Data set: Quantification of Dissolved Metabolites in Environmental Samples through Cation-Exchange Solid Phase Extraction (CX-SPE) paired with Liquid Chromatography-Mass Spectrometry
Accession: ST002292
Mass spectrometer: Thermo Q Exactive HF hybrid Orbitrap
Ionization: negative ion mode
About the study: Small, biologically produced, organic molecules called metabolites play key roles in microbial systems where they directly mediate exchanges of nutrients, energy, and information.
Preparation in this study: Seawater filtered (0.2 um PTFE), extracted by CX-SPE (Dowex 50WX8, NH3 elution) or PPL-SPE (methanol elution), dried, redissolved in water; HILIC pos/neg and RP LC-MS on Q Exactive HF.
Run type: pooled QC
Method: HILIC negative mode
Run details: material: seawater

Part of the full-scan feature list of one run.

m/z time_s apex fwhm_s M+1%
122.035 885 3.9e5 17 -
88.987 886 4.3e6 19 2
61.987 886 1.4e6 23 -
138.970 894 5.6e6 10 2
79.956 894 7.3e5 10 -
61.995 895 4.8e6 964 -
62.996 895 4.0e6 981 -
97.958 896 4.8e5 12 -
96.959 897 6.9e7 12 0
194.927 897 5.3e6 9 -
118.941 897 2.7e6 15 -
216.910 897 1.3e6 15 -
174.937 897 1.1e6 6 -
61.001 897 5.2e5 35 -
196.923 897 4.0e5 9 -
252.915 898 1.1e6 12 -
270.926 898 4.1e5 13 -
61.996 901 3.6e5 16 -
96.976 902 5.2e5 32 -
158.934 905 3.5e5 69 -
61.987 909 1.4e6 19 -
122.035 915 3.4e5 8 -
121.051 917 4.8e5 16 -
154.947 917 4.8e5 98 -
118.040 917 4.4e5 33 7
120.056 918 5.8e5 47 -
105.045 918 5.1e5 34 -
134.035 918 4.9e5 35 -
96.976 918 4.2e5 9 -
122.035 918 4.2e5 27 -
81.045 918 3.8e5 56 -
172.958 919 1.2e6 103 -
61.987 922 1.4e6 33 -
96.976 929 3.8e5 7 -
173.009 937 5.7e5 11 8
96.976 937 3.9e5 18 -
96.976 951 3.9e5 20 -
81.045 957 3.4e5 10 -
105.045 959 5.1e5 42 -
122.035 959 4.4e5 14 -
90.009 959 3.8e5 7 -
122.035 972 3.8e5 8 -
96.976 974 3.6e5 23 -
194.906 975 1.4e6 22 -
61.987 975 1.4e6 100 -
134.894 975 3.3e5 20 -
116.928 976 3.0e6 22 -
117.928 978 3.4e5 22 -
134.035 980 4.7e5 55 -
81.045 980 3.9e5 37 -
122.035 991 4.4e5 13 -
118.941 994 3.4e5 39 -
135.944 997 5.5e5 95 -
80.964 1013 5.7e5 189 -
122.035 1013 5.2e5 26 6
95.024 1013 3.4e5 27 -
122.035 1022 4.2e5 6 -
120.056 1033 6.9e5 45 -
121.051 1033 6.6e5 45 -
134.035 1033 6.4e5 32 -
122.035 1033 6.2e5 8 -
118.040 1033 5.4e5 29 -
105.045 1033 5.3e5 35 -
90.009 1033 4.8e5 7 -
66.009 1033 4.4e5 5 -
95.024 1033 4.1e5 11 -
118.941 1038 3.4e5 28 -
96.976 1044 3.6e5 45 -
61.987 1055 1.2e6 14 -
61.987 1066 1.2e6 4 -
121.051 1068 5.8e5 50 -
122.035 1068 5.3e5 37 -
118.941 1068 3.5e5 73 -
61.987 1069 1.2e6 25 -
96.976 1074 3.2e5 22 -
122.035 1079 7.3e5 5 -
122.035 1084 4.7e5 6 -
80.964 1093 5.8e5 145 -
122.035 1097 5.5e5 20 -
105.045 1097 5.4e5 79 -
118.040 1097 5.0e5 64 -
61.987 1104 1.3e6 38 -
96.976 1104 3.4e5 38 -
122.035 1111 6.7e5 8 -
121.051 1111 6.5e5 38 -
95.024 1111 3.5e5 25 -
122.035 1121 4.8e5 12 -
122.035 1128 4.8e5 12 -
61.987 1136 1.3e6 10 -
100.985 1141 6.0e5 196 -
61.987 1143 1.1e6 6 -
122.035 1143 5.8e5 18 -
121.051 1150 6.4e5 24 -
122.035 1159 6.2e5 9 -
61.987 1160 1.1e6 4 -
96.976 1162 3.8e5 32 -
107.024 1165 4.2e5 113 -
226.055 1168 4.4e5 653 -
61.987 1169 1.1e6 6 -
105.045 1177 6.4e5 67 -
